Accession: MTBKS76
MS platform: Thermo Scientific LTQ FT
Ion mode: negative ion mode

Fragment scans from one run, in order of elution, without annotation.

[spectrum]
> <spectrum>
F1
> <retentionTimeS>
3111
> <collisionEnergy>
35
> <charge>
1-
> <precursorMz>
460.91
Peak m/z | rel. int.
:--- | :---
218.87 | 105
402.76 | 999
403.84 | 158
415.65 | 46

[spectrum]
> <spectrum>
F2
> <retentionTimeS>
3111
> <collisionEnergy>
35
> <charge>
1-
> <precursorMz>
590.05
Peak m/z | rel. int.
:--- | :---
206.93 | 536
304.13 | 794
305.08 | 91
448.90 | 675
449.90 | 186
460.78 | 88
520.18 | 134
521.15 | 136
522.74 | 999
531.83 | 575
532.80 | 205
542.40 | 179
543.52 | 237
544.86 | 181

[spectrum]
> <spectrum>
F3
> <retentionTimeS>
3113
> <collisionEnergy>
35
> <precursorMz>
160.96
Peak m/z | rel. int.
:--- | :---
112.98 | 44
116.98 | 58
117.68 | 28
124.92 | 533
130.94 | 97
143.17 | 24
143.98 | 32
161.01 | 999

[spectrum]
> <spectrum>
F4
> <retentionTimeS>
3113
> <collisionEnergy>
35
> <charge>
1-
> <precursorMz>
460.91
Peak m/z | rel. int.
:--- | :---
160.98 | 67
218.96 | 102
392.83 | 43
402.78 | 999
403.88 | 121
413.87 | 73
414.86 | 50
415.74 | 47

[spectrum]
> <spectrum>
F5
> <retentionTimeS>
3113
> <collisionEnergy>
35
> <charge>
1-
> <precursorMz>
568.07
Peak m/z | rel. int.
:--- | :---
207.05 | 205
218.99 | 70
304.01 | 159
347.84 | 999
498.76 | 49
500.75 | 140
508.53 | 64
524.81 | 48

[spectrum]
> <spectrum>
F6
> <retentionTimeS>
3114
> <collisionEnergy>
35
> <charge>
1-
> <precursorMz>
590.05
Peak m/z | rel. int.
:--- | :---
206.97 | 551
304.04 | 852
304.92 | 52
448.84 | 760
449.86 | 111
454.51 | 87
462.77 | 70
496.85 | 89
520.58 | 120
522.83 | 999
531.88 | 762
533.01 | 128
542.18 | 165
543.94 | 201

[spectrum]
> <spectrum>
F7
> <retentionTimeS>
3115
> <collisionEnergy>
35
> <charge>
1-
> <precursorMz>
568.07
Peak m/z | rel. int.
:--- | :---
206.97 | 172
304.14 | 149
347.81 | 999
500.81 | 97
521.70 | 49
524.79 | 52

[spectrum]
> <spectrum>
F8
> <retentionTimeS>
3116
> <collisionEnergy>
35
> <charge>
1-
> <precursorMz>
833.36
Peak m/z | rel. int.
:--- | :---
589.96 | 131
591.93 | 62
599.27 | 999
600.38 | 351
764.76 | 44
786.35 | 112

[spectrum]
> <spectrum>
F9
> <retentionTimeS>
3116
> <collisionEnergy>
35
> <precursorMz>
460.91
Peak m/z | rel. int.
:--- | :---
160.90 | 42
218.92 | 122
402.79 | 999
403.80 | 187
413.92 | 66
415.82 | 54

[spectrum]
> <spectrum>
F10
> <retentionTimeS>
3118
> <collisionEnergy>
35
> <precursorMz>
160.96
Peak m/z | rel. int.
:--- | :---
83.03 | 24
89.18 | 35
91.05 | 32
113.17 | 88
116.06 | 29
117.04 | 20
124.92 | 280
129.89 | 36
131.00 | 89
143.24 | 40
160.93 | 999

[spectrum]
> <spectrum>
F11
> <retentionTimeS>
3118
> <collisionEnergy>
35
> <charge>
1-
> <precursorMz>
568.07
Peak m/z | rel. int.
:--- | :---
207.03 | 183
218.90 | 48
304.11 | 173
347.83 | 999
348.82 | 49
500.61 | 150
521.90 | 62
522.67 | 54

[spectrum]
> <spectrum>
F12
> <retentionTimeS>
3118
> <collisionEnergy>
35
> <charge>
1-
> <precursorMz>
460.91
Peak m/z | rel. int.
:--- | :---
160.84 | 58
218.98 | 84
402.83 | 999
403.86 | 137
413.74 | 63
414.75 | 82
415.75 | 57

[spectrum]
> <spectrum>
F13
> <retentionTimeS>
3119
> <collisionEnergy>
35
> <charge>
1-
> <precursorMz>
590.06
Peak m/z | rel. int.
:--- | :---
207.19 | 361
304.18 | 547
448.86 | 565
450.00 | 120
462.80 | 92
520.19 | 164
520.87 | 141
522.81 | 999
531.94 | 563
532.98 | 119
541.65 | 129
542.78 | 125
543.92 | 101
544.88 | 211

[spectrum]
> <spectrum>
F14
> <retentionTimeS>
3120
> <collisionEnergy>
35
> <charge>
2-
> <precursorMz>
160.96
Peak m/z | rel. int.
:--- | :---
86.86 | 37
88.92 | 35
114.93 | 33
116.14 | 54
116.96 | 62
125.07 | 592
126.22 | 28
131.31 | 34
133.08 | 25
160.98 | 999
163.00 | 127

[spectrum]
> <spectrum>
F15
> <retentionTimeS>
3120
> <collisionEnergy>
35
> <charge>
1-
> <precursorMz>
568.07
Peak m/z | rel. int.
:--- | :---
207.05 | 146
304.06 | 178
347.79 | 999
500.12 | 45
500.86 | 132
511.02 | 54
520.44 | 43
521.47 | 62
522.56 | 48
524.65 | 45

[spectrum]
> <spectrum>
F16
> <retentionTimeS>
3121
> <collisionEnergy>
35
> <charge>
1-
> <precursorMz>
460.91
Peak m/z | rel. int.
:--- | :---
160.96 | 41
218.87 | 111
392.71 | 47
402.80 | 999
403.95 | 160
413.94 | 61
414.74 | 55
415.82 | 63
416.65 | 41

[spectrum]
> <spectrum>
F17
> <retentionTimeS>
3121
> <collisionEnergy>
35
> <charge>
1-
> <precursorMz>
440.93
Peak m/z | rel. int.
:--- | :---
160.88 | 86
162.91 | 87
218.86 | 999
219.83 | 174
220.93 | 787
221.92 | 42
286.88 | 119
288.85 | 107
372.77 | 202
373.83 | 55
393.14 | 42
394.51 | 48
395.42 | 98
396.65 | 108

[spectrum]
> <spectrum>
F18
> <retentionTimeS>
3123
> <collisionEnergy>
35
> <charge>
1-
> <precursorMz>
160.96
Peak m/z | rel. int.
:--- | :---
112.95 | 34
116.93 | 46
124.98 | 705
126.90 | 87
131.00 | 70
133.23 | 37
143.03 | 85
160.96 | 999

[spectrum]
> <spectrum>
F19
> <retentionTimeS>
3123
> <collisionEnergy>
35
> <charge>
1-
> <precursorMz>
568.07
Peak m/z | rel. int.
:--- | :---
207.06 | 244
219.01 | 78
304.00 | 154
347.93 | 999
498.58 | 61
499.74 | 52
500.70 | 153
508.81 | 57
520.82 | 106
521.83 | 60

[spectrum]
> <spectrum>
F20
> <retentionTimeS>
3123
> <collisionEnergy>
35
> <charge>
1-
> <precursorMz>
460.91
Peak m/z | rel. int.
:--- | :---
161.03 | 46
218.94 | 97
402.75 | 999
403.84 | 136
413.88 | 45
414.69 | 52

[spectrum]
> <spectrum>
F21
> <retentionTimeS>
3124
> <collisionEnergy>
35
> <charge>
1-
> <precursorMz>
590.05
Peak m/z | rel. int.
:--- | :---
206.99 | 481
304.04 | 587
448.94 | 662
449.98 | 143
462.90 | 72
520.22 | 104
522.68 | 999
531.80 | 556
532.95 | 215
542.61 | 141
543.63 | 173
544.70 | 176
545.78 | 87
571.49 | 86

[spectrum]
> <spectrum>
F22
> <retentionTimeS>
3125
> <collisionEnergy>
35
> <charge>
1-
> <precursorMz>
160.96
Peak m/z | rel. int.
:--- | :---
80.88 | 18
88.79 | 60
98.96 | 59
101.05 | 39
115.18 | 22
116.09 | 25
118.23 | 21
124.91 | 431
129.97 | 46
130.97 | 70
133.01 | 22
134.03 | 68
140.83 | 31
160.87 | 999

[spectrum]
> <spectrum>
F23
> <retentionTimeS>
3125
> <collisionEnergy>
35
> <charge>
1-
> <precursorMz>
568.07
Peak m/z | rel. int.
:--- | :---
207.01 | 152
303.98 | 139
347.83 | 999
498.81 | 49
500.86 | 112
520.76 | 40
521.76 | 70
524.87 | 44

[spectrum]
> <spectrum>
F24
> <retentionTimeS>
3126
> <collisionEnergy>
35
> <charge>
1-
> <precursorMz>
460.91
Peak m/z | rel. int.
:--- | :---
218.88 | 88
393.00 | 44
402.77 | 999
403.82 | 130
414.11 | 73
415.71 | 58

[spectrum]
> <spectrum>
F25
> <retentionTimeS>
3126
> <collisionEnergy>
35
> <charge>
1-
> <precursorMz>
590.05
Peak m/z | rel. int.
:--- | :---
207.07 | 286
208.10 | 79
304.05 | 552
305.10 | 90
448.89 | 674
449.89 | 75
462.89 | 85
522.70 | 999
531.82 | 672
533.00 | 114
541.98 | 102
542.82 | 180
543.89 | 138
544.99 | 70

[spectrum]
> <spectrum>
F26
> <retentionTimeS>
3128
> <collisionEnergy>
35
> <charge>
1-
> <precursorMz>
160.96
Peak m/z | rel. int.
:--- | :---
84.95 | 74
113.04 | 39
116.10 | 37
116.80 | 26
124.99 | 274
127.04 | 22
131.11 | 47
133.20 | 33
142.99 | 118
160.98 | 999

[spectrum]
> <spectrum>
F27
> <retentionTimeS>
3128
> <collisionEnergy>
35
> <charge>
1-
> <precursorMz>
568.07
Peak m/z | rel. int.
:--- | :---
206.99 | 136
304.12 | 139
347.82 | 999
484.66 | 44
500.74 | 85
521.79 | 58

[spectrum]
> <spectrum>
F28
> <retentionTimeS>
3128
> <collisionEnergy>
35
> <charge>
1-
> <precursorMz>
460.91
Peak m/z | rel. int.
:--- | :---
218.95 | 83
402.76 | 999
403.86 | 143
413.77 | 65
414.60 | 54
415.81 | 50

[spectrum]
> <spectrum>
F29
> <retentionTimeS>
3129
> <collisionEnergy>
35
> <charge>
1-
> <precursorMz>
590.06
Peak m/z | rel. int.
:--- | :---
207.00 | 615
208.03 | 137
304.16 | 684
448.87 | 994
449.83 | 287
519.92 | 172
520.77 | 127
522.23 | 180
522.89 | 999
531.95 | 747
533.03 | 237
542.20 | 132
542.99 | 191
543.63 | 193

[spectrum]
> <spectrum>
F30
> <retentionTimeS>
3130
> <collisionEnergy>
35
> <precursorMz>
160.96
Peak m/z | rel. int.
:--- | :---
86.27 | 58
88.76 | 51
101.12 | 99
101.84 | 47
113.07 | 60
118.99 | 39
121.01 | 53
125.00 | 785
130.00 | 33
132.75 | 61
141.01 | 36
143.13 | 40
160.92 | 999

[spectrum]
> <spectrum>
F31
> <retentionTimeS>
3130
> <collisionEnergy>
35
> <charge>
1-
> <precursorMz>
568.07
Peak m/z | rel. int.
:--- | :---
206.89 | 242
218.82 | 55
304.05 | 103
347.77 | 999
500.58 | 90
508.80 | 41
510.83 | 47
521.64 | 112

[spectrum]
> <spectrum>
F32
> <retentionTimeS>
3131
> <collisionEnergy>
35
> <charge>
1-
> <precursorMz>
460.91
Peak m/z | rel. int.
:--- | :---
218.98 | 90
392.83 | 51
402.81 | 999
403.91 | 138
413.83 | 56
415.71 | 62

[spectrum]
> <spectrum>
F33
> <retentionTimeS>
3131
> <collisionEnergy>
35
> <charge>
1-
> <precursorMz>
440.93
Peak m/z | rel. int.
:--- | :---
161.04 | 92
162.86 | 93
218.91 | 999
219.86 | 159
220.99 | 845
222.02 | 50
286.90 | 248
288.95 | 108
372.08 | 67
372.91 | 274
393.18 | 45
394.77 | 121
395.84 | 75
396.65 | 103

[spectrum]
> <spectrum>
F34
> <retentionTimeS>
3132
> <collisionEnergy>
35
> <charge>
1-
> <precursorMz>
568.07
Peak m/z | rel. int.
:--- | :---
206.99 | 154
304.17 | 117
347.87 | 999
348.74 | 65
500.68 | 95
520.84 | 64
521.91 | 43

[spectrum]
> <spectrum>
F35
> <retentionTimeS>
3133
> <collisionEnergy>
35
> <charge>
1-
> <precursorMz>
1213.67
Peak m/z | rel. int.
:--- | :---
668.20 | 629
810.24 | 495
931.98 | 447
1028.49 | 525
1099.31 | 506
1120.29 | 999
1144.35 | 711
1145.45 | 463
1164.11 | 504
1165.94 | 972
1167.66 | 488
1171.83 | 704
1181.43 | 481
1185.08 | 602

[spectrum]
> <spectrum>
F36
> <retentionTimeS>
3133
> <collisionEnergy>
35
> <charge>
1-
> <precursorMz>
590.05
Peak m/z | rel. int.
:--- | :---
206.95 | 487
304.02 | 618
305.01 | 129
448.89 | 537
450.04 | 120
496.93 | 114
519.70 | 87
520.42 | 164
522.87 | 999
531.27 | 89
531.97 | 555
541.74 | 217
542.77 | 124
543.85 | 81

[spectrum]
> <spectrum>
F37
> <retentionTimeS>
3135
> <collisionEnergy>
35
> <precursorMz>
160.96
Peak m/z | rel. int.
:--- | :---
85.95 | 86
88.91 | 61
98.10 | 30
98.90 | 36
113.01 | 71
124.99 | 697
126.90 | 48
130.81 | 37
143.05 | 33
160.88 | 999

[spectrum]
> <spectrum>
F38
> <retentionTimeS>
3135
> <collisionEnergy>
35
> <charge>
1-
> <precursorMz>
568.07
Peak m/z | rel. int.
:--- | :---
206.98 | 263
303.95 | 141
347.83 | 999
500.70 | 113
510.67 | 55
521.56 | 70

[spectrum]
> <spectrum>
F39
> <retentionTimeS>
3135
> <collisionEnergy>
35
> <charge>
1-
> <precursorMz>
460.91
Peak m/z | rel. int.
:--- | :---
160.92 | 55
218.82 | 88
392.91 | 43
402.83 | 999
403.93 | 214
413.95 | 59
414.83 | 50
415.82 | 47

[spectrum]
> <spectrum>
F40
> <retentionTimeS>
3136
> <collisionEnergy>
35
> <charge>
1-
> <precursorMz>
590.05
Peak m/z | rel. int.
:--- | :---
207.03 | 546
304.04 | 876
305.03 | 92
448.85 | 690
449.96 | 259
452.76 | 101
519.97 | 97
520.83 | 170
522.77 | 999
530.62 | 91
531.89 | 440
542.62 | 213
543.64 | 102
544.77 | 141

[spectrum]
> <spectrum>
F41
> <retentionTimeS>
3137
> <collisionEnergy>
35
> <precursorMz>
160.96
Peak m/z | rel. int.
:--- | :---
115.15 | 49
115.96 | 63
124.92 | 791
125.94 | 59
130.68 | 98
160.79 | 999

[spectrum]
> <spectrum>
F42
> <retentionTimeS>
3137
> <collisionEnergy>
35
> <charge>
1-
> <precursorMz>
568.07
Peak m/z | rel. int.
:--- | :---
207.05 | 256
218.98 | 56
304.13 | 139
347.80 | 999
500.23 | 46
500.84 | 79
522.15 | 70

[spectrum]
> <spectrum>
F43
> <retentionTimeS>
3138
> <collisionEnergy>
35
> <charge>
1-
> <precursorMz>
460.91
Peak m/z | rel. int.
:--- | :---
160.92 | 51
218.84 | 96
392.99 | 44
402.79 | 999
403.83 | 148
413.88 | 64
414.80 | 58
415.71 | 44
416.51 | 49

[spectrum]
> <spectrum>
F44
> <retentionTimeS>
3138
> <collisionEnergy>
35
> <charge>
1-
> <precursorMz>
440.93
Peak m/z | rel. int.
:--- | :---
160.95 | 136
162.90 | 87
218.91 | 999
220.00 | 198
220.92 | 995
286.82 | 205
288.82 | 177
371.90 | 54
372.91 | 201
373.87 | 42
394.71 | 110
395.53 | 73
396.58 | 65
397.70 | 43

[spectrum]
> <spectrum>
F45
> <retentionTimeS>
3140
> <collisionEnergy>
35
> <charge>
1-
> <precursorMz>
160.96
Peak m/z | rel. int.
:--- | :---
86.99 | 17
97.16 | 18
100.87 | 27
112.89 | 94
114.88 | 28
116.22 | 25
122.02 | 31
124.88 | 329
125.81 | 31
131.27 | 36
160.92 | 999

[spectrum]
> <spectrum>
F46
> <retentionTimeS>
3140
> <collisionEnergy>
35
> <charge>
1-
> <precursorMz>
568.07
Peak m/z | rel. int.
:--- | :---
207.04 | 178
304.05 | 202
347.26 | 80
347.88 | 999
348.84 | 50
500.68 | 148
522.71 | 48

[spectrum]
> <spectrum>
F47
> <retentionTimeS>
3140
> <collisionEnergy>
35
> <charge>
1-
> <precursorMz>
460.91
Peak m/z | rel. int.
:--- | :---
218.95 | 126
393.13 | 44
402.81 | 999
403.84 | 192
413.79 | 42
414.69 | 51
415.75 | 66

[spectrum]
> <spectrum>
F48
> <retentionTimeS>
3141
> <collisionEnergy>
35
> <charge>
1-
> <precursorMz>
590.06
Peak m/z | rel. int.
:--- | :---
207.01 | 810
304.02 | 904
448.91 | 994
449.98 | 126
519.91 | 264
520.79 | 244
522.21 | 230
522.88 | 999
531.76 | 854
532.86 | 147
542.41 | 120
543.09 | 133
543.87 | 162
544.98 | 181

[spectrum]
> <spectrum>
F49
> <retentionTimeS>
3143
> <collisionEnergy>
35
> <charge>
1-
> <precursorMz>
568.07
Peak m/z | rel. int.
:--- | :---
206.93 | 226
304.10 | 170
347.87 | 999
500.72 | 148
520.26 | 43
521.22 | 55
522.18 | 69

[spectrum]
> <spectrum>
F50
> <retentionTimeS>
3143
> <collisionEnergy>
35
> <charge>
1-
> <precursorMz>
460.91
Peak m/z | rel. int.
:--- | :---
218.90 | 135
392.63 | 55
402.77 | 999
403.83 | 175
413.89 | 66
414.89 | 44
415.84 | 60

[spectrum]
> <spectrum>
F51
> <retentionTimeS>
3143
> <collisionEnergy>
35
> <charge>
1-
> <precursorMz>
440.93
Peak m/z | rel. int.
:--- | :---
161.05 | 79
163.03 | 75
218.92 | 999
219.85 | 139
220.91 | 784
221.98 | 69
286.84 | 163
288.99 | 68
372.71 | 130
373.85 | 49
394.77 | 101
395.83 | 75
396.78 | 60
397.80 | 58

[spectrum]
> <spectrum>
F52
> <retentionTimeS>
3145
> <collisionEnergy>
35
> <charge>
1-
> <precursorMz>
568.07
Peak m/z | rel. int.
:--- | :---
207.07 | 147
218.98 | 45
304.15 | 165
347.90 | 999
500.89 | 106
521.96 | 85

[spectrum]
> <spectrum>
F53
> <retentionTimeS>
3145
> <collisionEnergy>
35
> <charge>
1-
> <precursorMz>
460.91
Peak m/z | rel. int.
:--- | :---
218.91 | 102
402.80 | 999
403.89 | 144
413.94 | 41
414.69 | 45
415.75 | 43

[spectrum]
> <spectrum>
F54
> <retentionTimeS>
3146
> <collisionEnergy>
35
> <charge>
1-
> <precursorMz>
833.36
Peak m/z | rel. int.
:--- | :---
590.06 | 222
591.06 | 41
599.36 | 999
600.40 | 412
686.35 | 43
764.44 | 64
785.90 | 84
786.52 | 67
787.15 | 66

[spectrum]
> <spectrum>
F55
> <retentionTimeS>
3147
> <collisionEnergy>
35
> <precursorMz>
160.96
Peak m/z | rel. int.
:--- | :---
88.84 | 30
101.09 | 28
116.91 | 83
124.95 | 586
125.96 | 64
129.90 | 34
160.84 | 999

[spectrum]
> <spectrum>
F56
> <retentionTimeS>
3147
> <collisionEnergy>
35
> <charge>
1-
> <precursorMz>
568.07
Peak m/z | rel. int.
:--- | :---
207.13 | 276
303.99 | 162
347.83 | 999
349.06 | 43
499.21 | 46
500.70 | 83
520.54 | 65

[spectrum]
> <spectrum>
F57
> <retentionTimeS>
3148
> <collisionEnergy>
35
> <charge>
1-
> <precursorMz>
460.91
Peak m/z | rel. int.
:--- | :---
218.95 | 76
402.81 | 999
403.89 | 157
413.88 | 52
414.75 | 46
415.85 | 61

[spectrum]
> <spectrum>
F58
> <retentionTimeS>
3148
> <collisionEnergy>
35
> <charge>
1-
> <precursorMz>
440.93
Peak m/z | rel. int.
:--- | :---
161.04 | 133
162.79 | 65
218.97 | 999
219.94 | 171
220.88 | 745
286.83 | 109
288.84 | 89
371.58 | 54
372.77 | 293
373.79 | 61
394.90 | 100
396.87 | 69

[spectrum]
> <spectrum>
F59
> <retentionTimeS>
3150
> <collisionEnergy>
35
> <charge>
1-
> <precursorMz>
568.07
Peak m/z | rel. int.
:--- | :---
206.98 | 298
218.91 | 74
304.02 | 287
347.88 | 999
498.56 | 47
500.69 | 134
506.20 | 42
507.95 | 41
521.89 | 85
524.68 | 40

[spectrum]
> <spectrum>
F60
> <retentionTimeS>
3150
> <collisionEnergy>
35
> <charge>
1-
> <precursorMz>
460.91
Peak m/z | rel. int.
:--- | :---
160.91 | 77
218.89 | 107
402.78 | 999
403.90 | 129
413.71 | 57
414.81 | 59
415.90 | 85

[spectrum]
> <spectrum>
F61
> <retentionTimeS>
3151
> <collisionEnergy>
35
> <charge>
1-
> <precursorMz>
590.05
Peak m/z | rel. int.
:--- | :---
206.95 | 462
208.12 | 153
304.04 | 760
304.97 | 160
348.77 | 108
448.92 | 952
449.89 | 230
519.69 | 102
520.80 | 147
522.71 | 999
531.93 | 511
533.01 | 126
542.70 | 175
544.07 | 152

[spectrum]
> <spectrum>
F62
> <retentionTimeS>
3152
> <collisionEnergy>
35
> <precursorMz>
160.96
Peak m/z | rel. int.
:--- | :---
116.10 | 42
124.99 | 514
126.95 | 25
131.00 | 55
142.73 | 34
160.86 | 999

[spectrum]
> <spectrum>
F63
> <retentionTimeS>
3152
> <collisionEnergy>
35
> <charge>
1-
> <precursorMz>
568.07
Peak m/z | rel. int.
:--- | :---
207.03 | 172
304.02 | 177
347.36 | 156
347.97 | 999
432.67 | 40
499.03 | 41
500.86 | 114
521.49 | 90

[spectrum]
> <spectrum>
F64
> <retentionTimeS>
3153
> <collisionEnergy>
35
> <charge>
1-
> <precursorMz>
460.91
Peak m/z | rel. int.
:--- | :---
218.85 | 92
392.99 | 75
402.77 | 999
403.72 | 185
413.97 | 58
414.81 | 44
415.77 | 66

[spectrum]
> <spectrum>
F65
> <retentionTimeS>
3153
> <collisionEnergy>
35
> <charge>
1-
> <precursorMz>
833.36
Peak m/z | rel. int.
:--- | :---
589.85 | 109
592.00 | 70
599.29 | 999
600.46 | 400
685.74 | 55
695.25 | 67
764.58 | 79
773.34 | 45
786.06 | 70
786.74 | 219
788.23 | 49

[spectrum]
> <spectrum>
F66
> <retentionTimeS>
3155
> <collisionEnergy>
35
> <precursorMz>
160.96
Peak m/z | rel. int.
:--- | :---
71.08 | 21
89.02 | 21
101.06 | 27
102.99 | 23
116.81 | 76
118.65 | 20
124.90 | 460
128.73 | 31
132.30 | 31
140.96 | 36
160.95 | 999

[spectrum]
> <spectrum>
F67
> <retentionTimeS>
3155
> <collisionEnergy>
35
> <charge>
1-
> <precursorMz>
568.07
Peak m/z | rel. int.
:--- | :---
207.04 | 216
218.99 | 45
304.07 | 261
347.86 | 999
348.77 | 51
500.06 | 68
521.86 | 129
522.86 | 51

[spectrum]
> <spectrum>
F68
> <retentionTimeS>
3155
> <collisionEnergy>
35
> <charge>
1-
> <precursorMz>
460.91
Peak m/z | rel. int.
:--- | :---
218.93 | 83
402.78 | 999
403.90 | 127
413.87 | 61
414.57 | 56

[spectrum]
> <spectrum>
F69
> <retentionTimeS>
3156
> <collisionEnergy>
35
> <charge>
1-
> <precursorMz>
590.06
Peak m/z | rel. int.
:--- | :---
207.07 | 552
304.13 | 704
305.09 | 110
448.79 | 927
449.92 | 238
520.07 | 118
520.94 | 182
522.77 | 999
531.91 | 757
532.85 | 330
541.98 | 120
542.85 | 221
544.36 | 189
545.82 | 128

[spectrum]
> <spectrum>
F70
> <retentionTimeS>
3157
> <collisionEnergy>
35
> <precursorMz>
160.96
Peak m/z | rel. int.
:--- | :---
84.86 | 34
92.92 | 49
101.04 | 58
114.77 | 124
124.90 | 537
126.23 | 53
131.07 | 195
161.03 | 999

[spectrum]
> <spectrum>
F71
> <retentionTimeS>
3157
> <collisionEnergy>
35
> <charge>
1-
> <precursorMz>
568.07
Peak m/z | rel. int.
:--- | :---
207.06 | 232
304.14 | 180
347.78 | 999
348.74 | 64
500.72 | 94
521.11 | 41
522.17 | 46

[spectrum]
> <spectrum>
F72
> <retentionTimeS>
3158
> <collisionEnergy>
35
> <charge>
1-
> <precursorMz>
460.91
Peak m/z | rel. int.
:--- | :---
218.90 | 113
402.84 | 999
403.89 | 143
414.58 | 92
415.75 | 48

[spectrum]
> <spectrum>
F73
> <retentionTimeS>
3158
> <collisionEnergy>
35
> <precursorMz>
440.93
Peak m/z | rel. int.
:--- | :---
160.87 | 102
162.89 | 62
218.89 | 999
219.91 | 173
220.88 | 815
286.87 | 226
288.88 | 112
303.66 | 49
371.53 | 78
372.85 | 220
373.78 | 65
394.72 | 59
395.81 | 45
396.71 | 70

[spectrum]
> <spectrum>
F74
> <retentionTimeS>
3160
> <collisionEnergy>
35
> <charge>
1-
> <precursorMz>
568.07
Peak m/z | rel. int.
:--- | :---
207.10 | 132
304.07 | 205
347.92 | 999
348.92 | 54
500.74 | 158
521.80 | 81
522.75 | 40

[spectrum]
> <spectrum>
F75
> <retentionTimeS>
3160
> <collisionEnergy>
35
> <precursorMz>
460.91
Peak m/z | rel. int.
:--- | :---
218.85 | 113
402.80 | 999
403.88 | 126
413.65 | 42
414.74 | 58

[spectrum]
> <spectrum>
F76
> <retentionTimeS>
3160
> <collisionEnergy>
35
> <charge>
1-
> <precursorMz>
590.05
Peak m/z | rel. int.
:--- | :---
206.94 | 378
304.07 | 625
305.03 | 131
448.89 | 999
449.83 | 97
496.95 | 72
519.88 | 82
522.76 | 847
530.86 | 89
531.95 | 635
532.93 | 185
542.79 | 116
544.78 | 110
545.81 | 68

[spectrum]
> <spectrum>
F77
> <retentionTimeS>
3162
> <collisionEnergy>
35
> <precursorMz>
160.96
Peak m/z | rel. int.
:--- | :---
58.84 | 45
85.00 | 53
92.19 | 38
112.99 | 121
124.89 | 851
126.31 | 68
130.80 | 100
132.50 | 41
160.99 | 999

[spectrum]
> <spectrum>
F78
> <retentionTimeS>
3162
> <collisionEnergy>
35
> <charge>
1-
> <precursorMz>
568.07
Peak m/z | rel. int.
:--- | :---
206.97 | 170
304.12 | 229
347.86 | 999
348.87 | 59
500.69 | 134
520.51 | 40
521.70 | 71
522.64 | 69

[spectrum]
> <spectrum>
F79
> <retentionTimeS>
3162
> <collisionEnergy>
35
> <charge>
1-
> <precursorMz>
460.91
Peak m/z | rel. int.
:--- | :---
161.03 | 56
218.98 | 69
402.78 | 999
403.84 | 163
413.88 | 46
414.72 | 70
415.70 | 51

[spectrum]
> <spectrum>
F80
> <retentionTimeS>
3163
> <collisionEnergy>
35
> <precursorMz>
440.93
Peak m/z | rel. int.
:--- | :---
160.95 | 101
162.89 | 90
218.90 | 999
220.08 | 220
220.98 | 757
221.94 | 51
286.91 | 168
288.89 | 71
372.92 | 188
393.55 | 44
394.92 | 106
395.75 | 55
396.82 | 62

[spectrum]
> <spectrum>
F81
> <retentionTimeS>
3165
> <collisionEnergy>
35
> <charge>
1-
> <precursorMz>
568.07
Peak m/z | rel. int.
:--- | :---
206.98 | 247
303.94 | 155
347.28 | 50
347.90 | 999
348.89 | 51
500.76 | 118
521.92 | 46

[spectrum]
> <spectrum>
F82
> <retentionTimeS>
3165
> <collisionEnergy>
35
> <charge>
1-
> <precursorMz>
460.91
Peak m/z | rel. int.
:--- | :---
160.91 | 43
218.90 | 71
392.85 | 49
402.81 | 999
403.95 | 145
413.80 | 52
414.76 | 42

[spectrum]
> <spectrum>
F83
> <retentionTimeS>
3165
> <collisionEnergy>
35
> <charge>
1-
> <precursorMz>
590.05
Peak m/z | rel. int.
:--- | :---
206.99 | 404
207.96 | 102
304.15 | 530
305.20 | 108
448.87 | 818
450.01 | 153
462.88 | 129
520.72 | 74
522.69 | 999
531.85 | 411
532.90 | 196
542.05 | 193
543.94 | 137
546.21 | 78

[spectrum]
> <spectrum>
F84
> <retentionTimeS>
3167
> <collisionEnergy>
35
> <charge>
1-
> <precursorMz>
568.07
Peak m/z | rel. int.
:--- | :---
207.02 | 297
218.87 | 54
304.11 | 165
347.25 | 43
347.91 | 999
348.89 | 68
498.85 | 45
500.05 | 67
500.87 | 93
520.81 | 53
523.04 | 47

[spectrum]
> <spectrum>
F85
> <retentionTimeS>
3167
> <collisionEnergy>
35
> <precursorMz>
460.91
Peak m/z | rel. int.
:--- | :---
160.91 | 44
218.90 | 100
402.77 | 999
403.88 | 214
413.96 | 93
414.80 | 45

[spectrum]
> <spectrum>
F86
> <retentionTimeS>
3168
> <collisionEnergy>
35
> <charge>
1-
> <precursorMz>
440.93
Peak m/z | rel. int.
:--- | :---
160.93 | 79
163.00 | 94
218.92 | 999
219.95 | 165
220.84 | 879
286.79 | 245
288.94 | 72
304.95 | 53
371.89 | 52
372.78 | 216
393.92 | 65
394.83 | 57
395.97 | 74
396.81 | 67

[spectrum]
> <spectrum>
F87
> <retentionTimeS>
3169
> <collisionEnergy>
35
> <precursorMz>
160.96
Peak m/z | rel. int.
:--- | :---
72.97 | 26
92.75 | 27
113.13 | 24
116.89 | 42
124.83 | 467
125.91 | 40
130.86 | 133
131.78 | 44
160.99 | 999

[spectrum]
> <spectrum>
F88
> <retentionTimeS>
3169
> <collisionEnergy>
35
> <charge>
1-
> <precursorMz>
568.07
Peak m/z | rel. int.
:--- | :---
207.18 | 177
219.04 | 49
304.13 | 209
347.32 | 64
347.94 | 999
349.04 | 55
500.79 | 99
508.78 | 52

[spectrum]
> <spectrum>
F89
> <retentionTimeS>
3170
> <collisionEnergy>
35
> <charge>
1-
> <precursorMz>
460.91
Peak m/z | rel. int.
:--- | :---
160.98 | 63
218.96 | 103
392.86 | 45
402.83 | 999
403.87 | 173
413.83 | 42
414.73 | 46
416.01 | 48

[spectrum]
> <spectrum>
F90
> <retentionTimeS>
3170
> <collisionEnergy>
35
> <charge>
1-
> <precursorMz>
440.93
Peak m/z | rel. int.
:--- | :---
161.04 | 96
162.96 | 86
218.82 | 999
219.82 | 182
220.79 | 858
286.82 | 233
288.97 | 166
371.84 | 54
372.71 | 198
394.94 | 77
395.91 | 55
396.67 | 86

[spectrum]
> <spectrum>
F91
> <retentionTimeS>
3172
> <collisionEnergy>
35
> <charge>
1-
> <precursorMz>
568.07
Peak m/z | rel. int.
:--- | :---
206.99 | 155
218.91 | 40
304.10 | 187
347.88 | 999
432.70 | 41
500.68 | 115
522.00 | 48
